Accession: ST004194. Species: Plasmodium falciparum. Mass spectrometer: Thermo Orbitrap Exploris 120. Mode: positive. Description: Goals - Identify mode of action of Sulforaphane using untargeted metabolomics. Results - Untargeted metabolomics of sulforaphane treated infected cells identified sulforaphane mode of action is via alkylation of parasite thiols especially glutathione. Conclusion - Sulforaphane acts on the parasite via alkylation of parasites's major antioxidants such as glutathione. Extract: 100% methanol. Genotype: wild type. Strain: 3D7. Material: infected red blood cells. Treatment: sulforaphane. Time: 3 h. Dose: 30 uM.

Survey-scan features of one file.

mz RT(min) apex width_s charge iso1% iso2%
716.830 12.91 1.7e6 30 - - -
113.107 12.91 1.5e6 33 1 8 -
698.794 12.91 1.0e6 31 - - -
81.045 12.91 1.0e6 102 - - -
610.866 12.91 7.7e5 31 1 11 -
968.777 12.91 7.2e5 29 - - -
853.794 12.91 4.1e5 36 - - -
895.785 12.91 4.0e5 25 - - -
479.197 12.91 3.6e5 41 - - -
698.768 12.91 2.7e5 28 - - -
261.131 12.91 2.4e5 70 - - -
484.277 12.93 8.9e5 15 1 24 -
658.775 12.93 7.6e5 32 - - -
129.957 12.93 5.6e5 39 - - -
420.867 12.93 4.8e5 28 - - -
723.476 12.93 4.8e5 52 - - -
804.758 12.93 4.4e5 27 - - -
769.812 12.93 4.1e5 35 - - -
475.344 12.93 4.0e5 70 - - -
937.777 12.93 3.9e5 18 - - -
276.915 12.93 3.9e5 33 - - -
130.958 12.93 3.7e5 40 - - -
758.822 12.93 2.6e5 35 - - -
128.957 12.94 5.1e5 10 - - -
780.803 12.94 3.2e5 32 - - -
416.227 12.94 2.9e5 34 - - -
319.904 12.94 2.5e5 27 - - -
475.308 12.97 3.8e5 15 - - -
234.911 12.97 2.8e5 23 - - -
468.708 13.00 3.6e5 32 - - -
478.335 13.05 2.7e5 69 - - -
203.053 13.06 5.0e5 14 - - -
128.957 13.08 3.4e5 16 - - -
404.233 13.16 1.9e6 74 - - -
415.224 13.17 2.7e6 65 - - -
423.247 13.17 1.3e6 78 - - -
635.399 13.19 4.8e5 47 - - -
415.725 13.22 1.1e6 63 - - -
404.734 13.25 9.2e5 74 - - -
321.700 13.29 7.2e5 24 - - -
340.245 13.31 2.8e5 5 - - -
227.168 13.31 2.6e5 11 - - -
144.982 13.32 1.9e6 6 1 4 -
304.162 13.34 5.7e5 13 - - -
322.202 13.35 2.4e5 21 - - -
78.056 13.38 4.3e5 18 - - -
362.743 13.44 1.1e6 67 - - -
360.256 13.44 3.7e5 47 - - -
227.181 13.46 3.4e5 46 - - -
146.980 13.47 8.5e5 23 - - -
166.089 13.50 2.0e6 13 - - -
228.173 13.50 4.0e5 50 - - -
464.836 13.54 8.5e5 33 2 32 -
340.245 13.54 5.1e5 17 2 43 -
180.105 13.55 2.5e5 31 - - -
276.196 13.57 9.7e5 52 - - -
89.071 13.57 8.4e5 25 - - -
375.224 13.57 3.6e5 13 - - -
188.116 13.60 6.9e5 12 - - -
227.169 13.60 3.1e5 7 - - -
393.311 13.60 2.7e5 59 - - -
74.096 13.63 1.8e6 15 - - -
78.056 13.63 3.2e5 15 - - -
227.168 13.64 4.8e5 43 - - -
227.677 13.66 9.0e5 51 - - -
606.085 13.70 2.6e5 9 - - -
266.897 13.72 4.1e5 20 - - -
75.502 13.76 2.5e6 24 - - -
395.215 13.76 1.3e6 48 1 21 -
186.912 13.76 4.0e5 19 - - -
310.878 13.76 3.7e5 13 - - -
102.128 13.78 5.5e5 34 - - -
621.384 13.78 4.5e5 26 1 38 -
226.904 13.78 4.5e5 18 - - -
679.549 13.78 3.8e5 43 - - -
340.774 13.78 3.4e5 35 - - -
398.827 13.78 3.2e5 38 - - -
215.175 13.78 3.1e5 72 - - -
100.112 13.80 6.5e5 152 - - -
130.159 13.80 3.8e5 42 - - -
244.202 13.81 5.8e5 51 - - -
716.474 13.81 4.5e5 7 - - -
209.165 13.83 5.8e5 69 - - -
857.870 13.84 3.4e5 19 - - -
270.885 13.84 3.4e5 17 - - -
711.057 13.84 2.9e5 12 - - -
497.337 13.84 2.7e5 29 - - -
781.607 13.84 2.6e5 5 - - -
769.152 13.84 2.4e5 6 - - -
341.764 13.86 1.7e6 51 - - -
88.076 13.86 1.1e6 79 - - -
453.360 13.86 7.2e5 56 - - -
697.522 13.86 3.8e5 43 1 44 -
661.439 13.86 2.5e5 6 - - -
74.096 13.87 2.4e6 34 - - -
89.071 13.87 1.9e6 35 - - -
72.081 13.87 1.2e6 50 - - -
340.246 13.87 8.7e5 48 2 44 -
778.427 13.87 5.0e5 4 - - -
204.913 13.87 4.9e5 16 - - -
659.594 13.87 4.5e5 6 - - -
462.851 13.87 4.4e5 50 - - -
307.212 13.87 4.2e5 7 - - -
661.593 13.87 3.5e5 5 - - -
375.239 13.87 2.5e5 40 - - -
446.323 13.87 2.5e5 31 - - -
299.220 13.87 2.5e5 15 - - -
453.323 13.89 8.1e5 58 - - -
659.902 13.89 6.2e5 12 - - -
453.371 13.89 4.3e5 45 - - -
679.473 13.89 4.2e5 61 - - -
337.172 13.89 4.2e5 22 - - -
616.177 13.89 3.7e5 35 - - -
716.643 13.89 3.3e5 8 - - -
711.139 13.89 3.2e5 6 - - -
229.182 13.89 3.1e5 73 - - -
856.069 13.89 3.1e5 8 - - -
276.728 13.89 2.9e5 19 - - -
781.700 13.89 2.6e5 13 - - -
213.178 13.89 2.6e5 33 - - -
952.633 13.90 8.3e5 8 - - -
769.243 13.90 5.4e5 13 - - -
779.792 13.92 1.6e6 11 - - -
156.077 13.92 1.2e6 28 - - -
713.475 13.92 1.1e6 9 - - -
713.308 13.92 6.2e5 19 2 97 -
659.671 13.92 6.1e5 13 - - -
952.522 13.92 5.8e5 16 - - -
659.979 13.92 5.5e5 7 - - -
308.091 13.92 5.1e5 34 - - -
142.938 13.92 4.7e5 12 - - -
715.227 13.92 4.6e5 9 - - -
412.797 13.92 4.2e5 25 - - -
164.920 13.92 4.2e5 14 - - -
660.057 13.92 3.9e5 5 - - -
122.081 13.92 3.7e5 38 - - -
714.476 13.93 2.1e6 16 - - -
779.428 13.93 2.0e6 19 - - -
104.071 13.93 1.0e6 55 - - -
857.370 13.93 1.0e6 19 - - -
262.888 13.93 4.7e5 9 - - -
855.968 13.93 3.6e5 10 - - -
716.726 13.93 3.2e5 9 - - -
709.970 13.93 3.0e5 16 - - -
708.722 13.93 2.9e5 6 - - -
710.890 13.93 2.6e5 26 - - -
285.241 13.95 2.2e6 68 - - -
779.337 13.95 2.1e6 9 - - -
713.391 13.95 1.2e6 12 3 81 -
780.066 13.95 3.5e5 17 - - -
245.186 13.95 3.3e5 44 - - -
709.888 13.95 3.1e5 9 - - -
709.806 13.95 3.0e5 9 - - -
658.515 13.95 2.4e5 17 - - -
471.374 13.97 1.2e6 120 - - -
779.883 13.97 1.0e6 9 - - -
714.393 13.97 1.0e6 16 - - -
857.269 13.97 9.9e5 13 2 82 -
659.825 13.97 7.5e5 7 - - -
713.893 13.97 3.5e5 14 - - -
858.069 13.97 2.7e5 7 - - -
661.362 13.97 2.5e5 9 - - -
779.610 13.98 2.3e6 19 - - -
432.307 13.98 1.2e6 38 1 27 -
715.144 13.98 9.6e5 7 - - -
715.312 13.98 5.2e5 5 - - -
327.682 13.98 5.2e5 25 - - -
779.974 13.98 5.1e5 13 - - -
952.409 13.98 4.0e5 9 - - -
769.424 13.98 3.4e5 17 - - -
658.901 13.98 3.4e5 12 - - -
331.254 13.98 2.9e5 18 - - -
356.255 13.98 2.7e5 37 - - -
855.768 13.98 2.5e5 12 - - -
103.123 13.98 2.4e5 44 - - -
418.291 14.00 1.2e6 23 - - -
171.113 14.00 1.1e6 69 - - -
778.336 14.00 7.0e5 15 - - -
272.233 14.00 6.6e5 43 - - -
705.223 14.00 5.3e5 16 - - -
778.519 14.00 4.8e5 12 - - -
781.517 14.00 3.1e5 6 - - -
716.391 14.00 3.1e5 12 - - -
952.299 14.00 2.5e5 11 - - -
118.086 14.01 2.8e6 43 1 6 -
75.502 14.01 2.6e6 13 - - -
779.519 14.01 2.5e6 16 - - -
779.701 14.01 2.0e6 17 - - -
714.977 14.01 2.0e6 18 - - -
724.570 14.01 2.0e6 28 1 40 12
349.265 14.01 1.9e6 40 2 40 -
715.060 14.01 1.7e6 11 - - -
696.538 14.01 1.3e6 56 1 45 -
713.559 14.01 1.1e6 15 - - -
75.613 14.01 1.0e6 94 - - -
779.245 14.01 8.9e5 10 - - -
778.244 14.01 6.5e5 7 - - -
659.671 14.01 6.1e5 5 - - -
398.325 14.01 6.0e5 46 - - -
614.421 14.01 5.9e5 61 - - -
